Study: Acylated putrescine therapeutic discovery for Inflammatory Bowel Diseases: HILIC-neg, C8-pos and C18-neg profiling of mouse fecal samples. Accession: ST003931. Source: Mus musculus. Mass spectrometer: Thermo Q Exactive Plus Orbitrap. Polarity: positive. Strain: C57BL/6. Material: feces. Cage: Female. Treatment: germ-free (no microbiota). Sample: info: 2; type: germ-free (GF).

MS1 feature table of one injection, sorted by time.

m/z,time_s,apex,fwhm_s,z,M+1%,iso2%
624.912,263,3.9e5,5,2,58,-
468.389,263,2.3e5,8,1,28,-
308.219,263,3.2e5,6,1,16,-
256.300,264,4.5e5,3,1,20,-
286.237,264,1.3e6,6,1,15,-
368.259,264,4.9e5,13,-,-,-
240.232,264,3.2e5,5,1,18,-
299.221,264,2.3e5,11,-,-,-
330.300,265,1.1e6,3,1,23,-
449.154,265,7.5e5,49,-,-,-
328.266,265,7.2e5,18,-,-,-
498.345,265,4.5e5,5,2,53,-
609.908,265,2.3e5,5,2,82,-
520.359,266,3.1e5,5,2,55,-
450.357,266,2.6e5,4,1,28,-
518.324,266,6.1e5,4,1,30,-
357.300,266,5.0e5,5,-,-,-
370.331,266,3.9e5,8,1,21,-
297.242,267,1.2e6,5,1,22,-
608.410,267,4.7e5,5,2,58,-
392.313,267,4.2e5,17,1,22,-
344.352,267,1.2e6,9,1,26,-
634.359,267,2.3e5,7,1,38,-
601.923,267,5.3e5,5,2,39,-
623.434,267,4.3e5,5,1,28,-
358.331,267,2.3e5,5,1,23,-
631.920,268,4.5e5,5,2,74,-
478.293,268,5.1e5,4,-,-,-
263.237,268,6.1e5,5,-,-,-
601.421,268,8.5e5,5,-,-,-
316.284,268,4.2e5,6,1,21,-
623.936,268,3.2e5,5,-,-,-
261.242,268,2.2e5,6,-,-,-
579.408,269,1.1e6,5,2,65,-
299.258,269,9.9e5,5,1,19,-
535.382,269,1.4e6,5,2,62,-
557.395,269,1.2e6,5,2,61,-
491.356,269,8.4e5,5,-,-,-
272.258,269,6.0e5,6,-,-,-
679.482,269,8.4e5,9,1,25,-
294.240,269,2.3e5,6,-,-,-
250.178,270,3.8e5,17,-,-,-
491.857,270,5.4e5,5,-,-,-
454.374,270,2.7e5,5,1,26,-
410.324,270,5.4e5,3,1,29,-
270.243,270,4.0e5,3,1,21,-
498.400,270,2.5e5,4,1,28,-
410.347,270,2.3e5,5,-,-,-
439.364,271,4.9e5,3,1,24,-
653.934,271,4.9e5,5,2,76,-
494.324,271,7.7e5,6,1,27,-
441.321,271,3.8e5,7,1,28,-
642.421,271,3.0e5,4,1,39,31
227.128,271,3.1e5,6,1,19,-
228.232,272,1.2e6,6,1,14,-
360.362,272,4.5e5,3,1,24,-
616.444,272,2.4e5,5,2,82,-
331.224,272,4.7e5,6,-,-,-
390.298,272,2.6e5,7,-,-,-
675.947,272,2.3e5,5,1,37,-
368.316,273,3.7e5,7,1,23,-
390.321,273,2.5e5,5,1,35,-
810.557,273,2.5e5,5,1,50,15
722.505,274,1.1e6,9,1,42,-
371.162,274,6.7e5,7,-,-,-
766.531,274,5.3e5,9,1,43,-
237.164,274,2.2e5,5,-,-,-
349.181,274,8.0e5,6,1,23,-
549.379,274,3.2e5,6,1,36,-
439.150,274,2.3e5,7,1,30,-
527.366,275,4.0e5,5,2,58,-
637.430,276,5.3e5,6,2,81,-
409.342,276,3.8e5,4,-,-,-
482.324,276,7.7e5,4,1,28,-
660.941,277,5.8e5,6,2,65,-
346.331,277,2.7e5,3,1,29,-
577.373,277,3.9e5,4,1,39,-
251.047,277,9.9e5,5,1,11,-
426.357,278,1.2e6,4,1,26,-
596.415,278,7.4e5,5,1,37,9
586.416,278,1.1e6,6,1,34,-
608.429,278,1.0e6,6,2,61,-
630.442,278,7.9e5,5,2,65,-
652.455,278,4.1e5,6,2,69,-
269.247,278,2.9e5,11,-,-,-
543.393,279,3.2e5,5,-,-,-
586.917,279,7.8e5,6,2,49,-
542.390,279,1.2e6,6,2,69,-
609.432,279,3.1e5,5,-,-,-
419.257,279,2.3e5,5,-,-,-
498.363,279,9.4e5,7,2,54,-
682.954,279,6.6e5,6,1,37,-
401.247,279,6.5e5,5,1,27,-
328.321,279,3.7e5,5,-,-,-
261.221,280,1.4e6,4,1,20,-
335.258,280,1.3e6,3,1,26,-
358.331,280,1.2e6,4,-,-,-
396.291,280,1.1e6,4,-,-,-
341.209,280,7.9e5,6,-,-,-
410.307,280,4.3e5,3,-,-,-
243.210,280,2.8e5,4,-,-,-
387.205,280,5.2e5,4,-,-,-
455.193,280,3.7e5,5,-,-,-
416.373,280,3.3e5,10,1,28,-
458.242,280,2.4e5,4,-,-,-
352.234,280,3.5e5,6,-,-,-
384.259,280,3.1e5,7,-,-,-
685.482,280,8.6e5,3,1,44,-
680.526,280,7.1e5,3,1,43,10
359.295,280,6.6e5,4,-,-,-
634.473,280,6.3e5,2,-,-,-
629.515,280,5.7e5,3,-,-,-
369.242,280,5.0e5,5,1,27,-
683.456,280,4.6e5,6,2,53,-
645.465,280,3.1e5,5,-,-,-
395.295,280,3.0e5,4,-,-,-
456.243,280,2.7e5,4,-,-,-
359.335,280,2.7e5,4,-,-,-
652.480,280,2.4e5,3,-,-,-
670.541,280,2.2e5,3,-,-,-
229.216,281,1.2e6,3,1,16,-
452.284,281,1.1e6,3,1,25,-
457.239,281,9.9e5,4,-,-,-
345.279,281,9.4e5,4,-,-,-
653.477,281,9.3e5,3,1,36,8
393.222,281,6.0e5,4,-,-,-
343.265,281,5.4e5,4,1,21,-
555.293,281,4.6e5,4,1,33,-
334.295,281,4.6e5,3,1,27,-
573.303,281,4.2e5,3,1,25,-
350.235,281,4.1e5,6,-,-,-
243.232,281,3.4e5,4,1,23,-
422.311,281,2.8e5,6,-,-,-
443.224,281,2.3e5,4,-,-,-
671.537,281,8.0e5,3,1,43,-
391.284,281,7.2e5,271,-,-,-
329.249,281,6.6e5,4,1,23,-
365.246,281,5.2e5,6,-,-,-
543.325,281,4.5e5,3,-,-,-
427.266,281,4.0e5,7,1,18,-
451.288,281,3.0e5,3,-,-,-
623.452,281,2.5e5,5,1,40,-
539.321,281,9.1e5,7,1,18,-
379.238,282,2.9e5,5,1,31,-
704.968,282,2.5e5,7,2,88,-
478.293,283,1.1e6,4,1,27,-
656.436,283,3.8e5,4,-,-,-
323.256,283,2.4e5,6,-,-,-
283.263,283,5.2e5,7,1,27,-
809.517,283,2.7e5,3,1,55,-
408.293,283,2.6e5,4,-,-,-
384.311,284,3.8e5,10,-,-,-
500.358,284,2.2e5,7,-,-,-
488.299,284,5.6e5,3,1,20,-
510.291,284,3.8e5,3,-,-,-
995.588,284,2.5e5,3,1,41,-
385.342,284,2.5e5,2,-,-,-
456.332,284,2.3e5,6,1,30,-
523.245,284,7.1e5,3,1,28,11
275.258,284,6.8e5,6,1,20,-
351.180,284,5.9e5,3,-,-,-
546.323,284,5.9e5,3,1,40,-
600.468,284,4.9e5,7,-,-,-
560.416,284,3.1e5,7,1,25,-
568.341,284,2.9e5,7,-,-,-
600.411,284,2.8e5,3,-,-,-
644.494,284,2.7e5,7,1,52,-
541.332,284,2.3e5,3,-,-,-
572.320,284,2.2e5,3,1,54,-
380.337,285,9.6e5,7,1,28,-
986.598,285,8.1e5,2,1,47,24
467.279,285,7.1e5,3,1,32,-
533.267,285,6.9e5,3,1,31,-
558.379,285,6.3e5,3,1,39,-
288.922,285,3.3e5,36,-,-,-
1035.612,285,3.0e5,2,1,60,29
578.399,285,2.9e5,5,2,90,-
569.339,285,1.3e6,4,1,34,-
512.415,285,1.1e6,8,1,39,8
666.451,285,6.5e5,6,2,81,-
336.311,285,5.8e5,7,1,21,-
428.337,285,5.4e5,12,1,32,-
319.284,285,5.0e5,7,1,21,-
994.585,285,4.9e5,2,-,-,-
363.310,285,3.7e5,7,1,33,-
556.387,285,3.4e5,6,2,58,-
556.442,285,7.6e5,8,1,33,-
312.362,285,2.4e5,4,1,27,-
516.389,286,4.4e5,8,-,-,-
319.190,286,2.5e5,3,-,-,-
237.221,286,6.7e5,5,1,21,-
472.363,286,6.0e5,8,1,29,-
402.394,286,2.2e5,3,-,-,-
311.258,286,1.2e6,4,1,21,-
399.358,286,5.9e5,6,-,-,-
690.464,286,4.3e5,6,2,55,-
377.246,286,3.5e5,3,-,-,-
346.295,286,2.8e5,4,-,-,-
308.256,287,6.4e5,4,1,22,-
681.475,287,3.1e5,5,-,-,-
471.379,287,2.7e5,3,1,25,-
289.274,288,4.8e5,8,1,23,-
637.952,288,6.5e5,6,1,16,-
689.962,288,6.2e5,5,-,-,-
586.395,288,3.5e5,3,1,40,-
484.327,288,2.5e5,4,-,-,-
681.977,288,2.2e5,7,2,54,-
615.437,289,1.0e6,6,1,30,-
659.463,289,6.3e5,6,2,66,-
593.424,289,1.2e6,6,1,28,-
637.450,289,9.6e5,6,1,35,-
363.196,289,4.8e5,6,1,28,-
615.939,290,7.1e5,6,1,14,-
571.912,290,6.7e5,6,2,39,-
712.477,290,4.4e5,6,2,49,-
385.178,290,4.0e5,6,1,20,-
374.363,290,3.5e5,3,1,25,-
593.925,290,7.8e5,6,-,-,-
449.154,290,7.4e5,11,-,-,-
527.384,290,5.8e5,8,2,61,-
298.274,290,2.7e5,4,-,-,-
571.411,290,1.1e6,6,-,-,-
711.975,290,5.8e5,6,-,-,-
549.397,290,5.7e5,6,2,58,-
314.341,291,1.3e6,4,1,26,-
374.303,291,6.9e5,6,1,26,-
733.988,291,2.8e5,6,-,-,-
325.293,291,1.1e6,4,1,9,-
696.501,292,2.4e5,6,1,40,-
586.309,292,5.4e5,3,1,28,-
238.067,292,5.3e5,11,-,-,-
580.292,292,2.7e5,4,1,31,-
674.486,293,2.9e5,6,2,62,-
476.274,293,2.4e5,3,1,24,-
652.473,293,2.9e5,6,2,80,-
314.269,295,5.3e5,6,-,-,-
417.278,295,7.8e5,10,1,28,-
280.263,295,3.4e5,7,1,21,-
607.420,295,3.1e5,6,2,66,-
392.313,296,2.8e5,7,-,-,-
629.432,296,2.9e5,6,-,-,-
360.291,296,2.5e5,6,-,-,-
225.221,296,2.3e5,3,-,-,-
385.378,296,2.2e5,4,-,-,-
242.211,297,4.3e5,23,-,-,-
387.329,297,3.9e5,5,-,-,-
335.298,297,2.3e5,3,-,-,-
695.471,297,7.1e5,6,2,87,-
425.266,297,6.3e5,6,-,-,-
718.983,297,6.2e5,5,2,78,-
701.513,297,6.1e5,4,1,39,-
585.408,297,3.7e5,6,2,63,-
693.527,297,3.4e5,3,1,54,-
761.510,297,2.6e5,4,-,-,-
717.484,297,2.5e5,5,-,-,-
695.560,297,2.4e5,3,-,-,-
651.968,297,2.3e5,2,-,-,-
696.558,297,8.6e5,3,1,38,-
717.546,297,5.8e5,3,1,47,-
403.283,297,4.0e5,3,1,32,-
408.195,297,3.9e5,4,1,42,-
700.516,297,2.4e5,2,-,-,-
411.326,298,1.3e6,5,-,-,-
503.319,298,9.2e5,5,-,-,-
334.295,298,8.9e5,5,-,-,-
439.236,298,8.6e5,5,1,30,-
400.378,298,7.8e5,3,1,31,-
420.276,298,6.6e5,6,-,-,-
719.985,298,3.5e5,5,-,-,-
442.314,298,3.3e5,6,-,-,-
710.496,298,3.1e5,6,-,-,-
445.253,298,1.0e6,5,1,30,-
428.373,298,9.0e5,4,1,39,-
420.311,298,6.0e5,4,1,43,-
415.321,298,3.6e5,4,-,-,-
518.333,298,3.2e5,2,-,-,-
435.288,298,3.1e5,7,-,-,-
793.512,298,3.0e5,2,-,-,-
755.501,298,3.0e5,5,-,-,-
401.341,298,2.5e5,3,-,-,-
426.269,298,2.5e5,4,-,-,-
416.317,298,1.1e6,5,1,26,-
381.280,298,9.7e5,5,1,29,-
265.252,298,9.6e5,4,1,19,-
526.431,298,8.1e5,10,-,-,-
507.224,298,7.5e5,5,-,-,-
774.602,298,4.5e5,4,-,-,-
1096.837,298,4.2e5,2,1,41,-
439.382,298,3.9e5,9,-,-,-
575.211,298,3.1e5,5,1,36,-
490.299,298,3.1e5,5,-,-,-
395.296,298,3.0e5,5,-,-,-
386.362,298,2.9e5,7,-,-,-
757.540,298,2.8e5,2,1,52,-
614.483,298,2.7e5,12,-,-,-
465.000,298,2.6e5,3,-,-,-
696.474,298,2.4e5,5,-,-,-
688.985,298,4.6e5,2,-,-,-
748.588,298,3.3e5,3,1,58,-
510.274,299,4.6e5,5,-,-,-
376.318,299,4.2e5,9,-,-,-
287.237,299,3.7e5,4,-,-,-
482.405,299,1.2e6,10,1,32,-
380.286,299,4.8e5,4,-,-,-
396.310,299,8.9e5,5,-,-,-
361.273,299,2.4e5,2,-,-,-
741.497,299,5.6e5,6,-,-,-
612.410,299,2.2e5,6,-,-,-
438.378,300,1.4e6,9,-,-,-
462.297,300,4.2e5,4,-,-,-
377.325,300,3.1e5,9,1,25,-
527.478,300,2.6e5,3,1,42,-
419.236,300,2.5e5,6,-,-,-
394.352,300,1.0e6,9,1,25,-
402.267,300,9.1e5,10,-,-,-
666.470,300,9.1e5,7,2,72,-
570.457,300,4.5e5,12,-,-,-
394.244,300,4.2e5,8,-,-,-
601.435,300,3.5e5,4,-,-,-
710.998,300,2.4e5,6,2,48,-
644.457,300,1.1e6,6,2,77,-
688.483,300,6.8e5,6,1,29,-
350.326,300,5.1e5,9,1,23,-
372.347,300,3.8e5,5,-,-,-
556.907,300,3.2e5,6,-,-,-
622.444,301,1.4e6,6,1,35,-
740.996,301,7.0e5,7,1,48,-
416.281,301,2.2e5,6,-,-,-
600.431,301,1.1e6,6,2,62,-
300.289,301,8.9e5,5,1,18,-
556.405,301,4.5e5,7,-,-,-
667.473,301,3.1e5,6,-,-,-
333.299,301,2.6e5,13,-,-,-
596.416,301,2.3e5,4,-,-,-
622.946,301,9.0e5,5,-,-,-
545.341,302,5.0e5,5,-,-,-
763.509,302,2.3e5,3,2,54,-
578.418,302,4.4e5,6,2,82,-
703.507,302,3.1e5,5,1,35,-
726.022,302,2.2e5,5,-,-,-
763.009,302,2.6e5,4,1,47,-
348.274,303,4.3e5,5,-,-,-
365.266,303,2.6e5,4,1,25,-
725.522,303,2.3e5,4,1,48,-
343.284,303,2.8e5,4,-,-,-
704.009,303,2.4e5,4,-,-,-
480.308,303,1.1e6,4,1,26,-
298.274,303,6.8e5,4,1,22,-
346.277,304,6.0e5,14,-,-,-
320.258,304,4.4e5,4,1,26,-
301.214,304,1.3e6,3,1,20,-
323.195,304,8.1e5,4,1,23,-
317.179,304,4.4e5,4,1,27,-
391.183,304,3.2e5,4,-,-,-
279.232,304,2.7e5,5,-,-,-
328.266,304,9.1e5,12,-,-,-
385.166,304,3.6e5,4,-,-,-
368.259,304,3.5e5,9,-,-,-
257.261,305,2.4e5,6,-,-,-
533.502,305,8.9e5,3,1,33,7
238.067,305,4.1e5,8,-,-,-
681.494,305,2.9e5,3,-,-,-
354.336,305,5.1e5,5,-,-,-
449.154,305,4.0e5,9,1,29,-
614.429,305,2.6e5,6,2,70,-
636.441,305,2.6e5,6,-,-,-
296.219,306,3.2e5,11,1,25,-
250.178,306,2.5e5,8,-,-,-
380.275,306,5.3e5,13,-,-,-
724.492,306,4.8e5,7,2,91,-
748.004,307,5.3e5,5,2,77,-
608.522,307,8.1e5,5,1,43,7
427.303,308,3.6e5,4,-,-,-
567.352,308,1.3e6,5,-,-,-
270.279,308,7.6e5,5,1,23,-
679.418,309,2.4e5,4,1,53,-
674.459,309,3.5e5,5,1,65,-
397.273,309,1.2e6,5,1,22,-
739.516,309,3.0e5,4,2,89,-
568.354,309,3.0e5,3,-,-,-
349.237,309,3.0e5,6,-,-,-
600.324,309,2.6e5,3,-,-,-
696.495,309,2.5e5,5,-,-,-
519.356,309,2.3e5,3,-,-,-
674.484,309,2.2e5,3,-,-,-
695.491,310,6.6e5,6,2,80,-
717.503,310,5.3e5,5,2,83,-
403.282,310,3.8e5,3,-,-,-
585.426,310,3.7e5,3,1,29,-
630.456,310,3.3e5,3,-,-,-
702.500,310,2.3e5,3,-,-,-
651.465,310,1.3e6,5,1,30,-
673.478,310,9.0e5,6,-,-,-
502.328,310,3.4e5,2,-,-,-
396.277,310,3.3e5,4,-,-,-
484.682,310,3.2e5,3,-,-,-
551.211,310,2.7e5,2,-,-,-
489.241,310,2.7e5,2,-,-,-
479.319,310,7.0e5,2,-,-,-
483.224,310,6.9e5,3,-,-,-
